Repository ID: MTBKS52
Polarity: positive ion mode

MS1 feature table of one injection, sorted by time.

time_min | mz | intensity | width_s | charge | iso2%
4.05 | 452.236 | 5.4e1 | 3 | - | -
4.05 | 453.230 | 1.6e1 | 4 | - | -
4.06 | 451.132 | 5.4e1 | 4 | - | -
4.06 | 588.147 | 1.8e1 | 3 | - | -
4.07 | 433.121 | 5.4e1 | 4 | - | -
4.08 | 678.161 | 3.9e1 | 3 | - | -
4.08 | 422.078 | 2.1e1 | 3 | - | -
4.08 | 436.018 | 4.8e1 | 4 | - | -
4.08 | 581.150 | 3.7e1 | 5 | - | -
4.09 | 293.073 | 4.9e1 | 4 | - | -
4.10 | 186.964 | 1.8e1 | 3 | - | -
4.12 | 840.088 | 4.1e1 | 3 | - | -
4.13 | 447.100 | 4.5e1 | 3 | - | -
4.14 | 691.320 | 3.1e1 | 2 | - | -
4.15 | 773.201 | 6.4e1 | 3 | - | -
4.15 | 618.071 | 6.0e1 | 3 | - | -
4.15 | 1131.318 | 3.7e1 | 4 | - | -
4.15 | 603.119 | 3.1e1 | 3 | - | -
4.15 | 642.280 | 2.2e1 | 2 | - | -
4.16 | 587.141 | 5.8e1 | 4 | - | -
4.16 | 1693.456 | 5.5e1 | 2 | - | -
4.16 | 592.115 | 5.4e1 | 3 | - | -
4.16 | 619.082 | 4.1e1 | 3 | - | -
4.16 | 330.559 | 2.9e1 | 4 | 2 | -
4.16 | 1167.271 | 1.9e1 | 2 | - | -
4.17 | 664.082 | 4.3e1 | 3 | - | -
4.17 | 567.622 | 3.3e1 | 4 | - | -
4.17 | 592.268 | 1.7e1 | 4 | - | -
4.18 | 113.969 | 3.3e1 | 6 | - | -
4.18 | 664.094 | 3.3e1 | 5 | - | -
4.19 | 643.173 | 1.5e1 | 3 | - | -
4.19 | 725.172 | 3.4e1 | 3 | - | -
4.20 | 636.204 | 2.0e1 | 3 | - | -
4.21 | 757.226 | 6.4e1 | 4 | - | -
4.21 | 581.154 | 2.4e1 | 3 | - | -
4.21 | 158.007 | 2.0e1 | 9 | - | -
4.22 | 177.059 | 2.9e1 | 3 | - | -
4.22 | 635.233 | 1.8e1 | 3 | - | -
4.23 | 128.952 | 3.8e1 | 6 | - | -
4.24 | 612.178 | 3.2e1 | 5 | - | -
